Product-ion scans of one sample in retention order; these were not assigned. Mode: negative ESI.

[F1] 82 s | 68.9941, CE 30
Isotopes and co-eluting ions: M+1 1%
m/z: 68.994 i: 100

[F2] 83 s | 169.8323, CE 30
m/z: 134.864 i: 100, m/z: 132.866 i: 29, m/z: 169.833 i: 28

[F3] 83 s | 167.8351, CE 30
m/z: 132.866 i: 100, m/z: 167.835 i: 18

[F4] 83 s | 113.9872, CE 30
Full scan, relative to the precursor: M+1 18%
m/z: 68.994 i: 100, m/z: 69.997 i: 42, m/z: 96.852 i: 19, m/z: 83.892 i: 19, m/z: 95.271 i: 18, m/z: 77.264 i: 18, m/z: 84.726 i: 17, m/z: 85.604 i: 17, m/z: 50.692 i: 14

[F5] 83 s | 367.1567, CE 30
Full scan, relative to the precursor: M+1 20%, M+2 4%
m/z: 367.157 i: 100, m/z: 96.958 i: 48

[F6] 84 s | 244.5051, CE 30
m/z: 79.956 i: 100, m/z: 204.025 i: 57, m/z: 164.046 i: 10, m/z: 137.022 i: 8, m/z: 80.963 i: 7, m/z: 163.038 i: 7, m/z: 205.023 i: 5, m/z: 179.033 i: 4, m/z: 81.952 i: 3, m/z: 180.041 i: 2

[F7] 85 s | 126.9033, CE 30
m/z: 126.903 i: 100, m/z: 51.950 i: 1

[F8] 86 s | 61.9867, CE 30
m/z: 61.987 i: 100

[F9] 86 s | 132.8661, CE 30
m/z: 132.866 i: 100, m/z: 115.002 i: 16, m/z: 71.012 i: 9, m/z: 72.991 i: 2

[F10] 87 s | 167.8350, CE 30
m/z: 132.866 i: 100, m/z: 167.835 i: 23

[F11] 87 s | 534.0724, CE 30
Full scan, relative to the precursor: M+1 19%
m/z: 409.058 i: 100, m/z: 329.101 i: 18, m/z: 207.119 i: 5, m/z: 103.046 i: 4

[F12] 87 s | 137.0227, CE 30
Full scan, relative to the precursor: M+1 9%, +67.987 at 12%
m/z: 137.023 i: 100, m/z: 93.033 i: 48

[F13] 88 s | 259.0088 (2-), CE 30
m/z: 79.956 i: 100, m/z: 259.009 i: 71, m/z: 219.030 i: 67, m/z: 216.979 i: 26, m/z: 123.007 i: 23, m/z: 211.519 i: 14, m/z: 137.023 i: 10, m/z: 219.532 i: 8, m/z: 438.062 i: 8, m/z: 358.104 i: 7, m/z: 179.034 i: 4, m/z: 299.021 i: 2, m/z: 423.039 i: 2, m/z: 80.964 i: 2, m/z: 230.995 i: 2

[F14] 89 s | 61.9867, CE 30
m/z: 61.987 i: 100

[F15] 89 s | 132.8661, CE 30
m/z: 132.866 i: 100, m/z: 115.002 i: 3, m/z: 71.012 i: 1

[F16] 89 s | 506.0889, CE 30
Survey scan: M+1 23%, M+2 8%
m/z: 230.011 i: 100, m/z: 150.054 i: 17

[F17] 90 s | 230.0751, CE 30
m/z: 150.054 i: 100, m/z: 79.956 i: 5

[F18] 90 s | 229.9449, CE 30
m/z: 150.054 i: 100, m/z: 79.956 i: 4

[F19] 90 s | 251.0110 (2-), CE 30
m/z: 79.956 i: 100, m/z: 211.033 i: 69, m/z: 251.011 i: 66, m/z: 203.521 i: 24, m/z: 422.066 i: 15, m/z: 342.109 i: 12, m/z: 211.534 i: 9, m/z: 421.057 i: 6, m/z: 80.963 i: 4, m/z: 407.040 i: 3, m/z: 137.023 i: 3, m/z: 171.053 i: 2, m/z: 393.064 i: 2, m/z: 163.543 i: 2, m/z: 204.023 i: 2, m/z: 423.070 i: 2

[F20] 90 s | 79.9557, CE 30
m/z: 79.956 i: 100, m/z: 50.361 i: 8, m/z: 77.860 i: 7, m/z: 63.277 i: 6, m/z: 62.359 i: 6

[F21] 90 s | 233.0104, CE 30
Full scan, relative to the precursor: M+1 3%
m/z: 151.058 i: 100, m/z: 233.011 i: 54, m/z: 153.064 i: 8, m/z: 83.049 i: 7, m/z: 81.951 i: 4, m/z: 150.054 i: 3

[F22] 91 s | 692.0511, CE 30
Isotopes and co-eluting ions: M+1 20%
m/z: 230.011 i: 100, m/z: 150.055 i: 9, m/z: 203.884 i: 2

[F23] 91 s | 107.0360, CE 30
m/z: 96.894 i: 100, m/z: 66.008 i: 88, m/z: 52.952 i: 84, m/z: 90.054 i: 84, m/z: 91.887 i: 82, m/z: 81.981 i: 81, m/z: 71.017 i: 80, m/z: 84.068 i: 79, m/z: 79.052 i: 78, m/z: 91.067 i: 76, m/z: 82.052 i: 75, m/z: 78.985 i: 72

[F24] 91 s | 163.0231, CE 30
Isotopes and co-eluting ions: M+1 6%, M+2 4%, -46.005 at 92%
m/z: 118.923 i: 100, m/z: 143.014 i: 74, m/z: 142.924 i: 54, m/z: 158.069 i: 46

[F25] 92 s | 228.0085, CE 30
m/z: 188.030 i: 100, m/z: 79.956 i: 73, m/z: 228.009 i: 69, m/z: 131.049 i: 10, m/z: 202.020 i: 9, m/z: 67.904 i: 6

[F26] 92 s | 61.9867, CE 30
m/z: 61.987 i: 100

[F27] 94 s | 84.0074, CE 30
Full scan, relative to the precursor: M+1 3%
m/z: 84.007 i: 100, m/z: 73.584 i: 51, m/z: 59.065 i: 51, m/z: 72.461 i: 43

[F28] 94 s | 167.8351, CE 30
m/z: 132.866 i: 100, m/z: 167.835 i: 21

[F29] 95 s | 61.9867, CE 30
m/z: 61.987 i: 100

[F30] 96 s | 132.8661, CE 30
m/z: 132.866 i: 100, m/z: 115.002 i: 18, m/z: 71.012 i: 15, m/z: 124.870 i: 1, m/z: 61.906 i: 1

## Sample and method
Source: Homo sapiens
MS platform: Thermo Q Exactive Plus Orbitrap
Study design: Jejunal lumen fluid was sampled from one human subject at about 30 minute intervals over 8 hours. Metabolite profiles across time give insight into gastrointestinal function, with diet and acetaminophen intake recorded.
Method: HILIC, negative mode
Material: jejunum lumen supernatant
Time: time point 6
This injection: factor: Time point 6
Study: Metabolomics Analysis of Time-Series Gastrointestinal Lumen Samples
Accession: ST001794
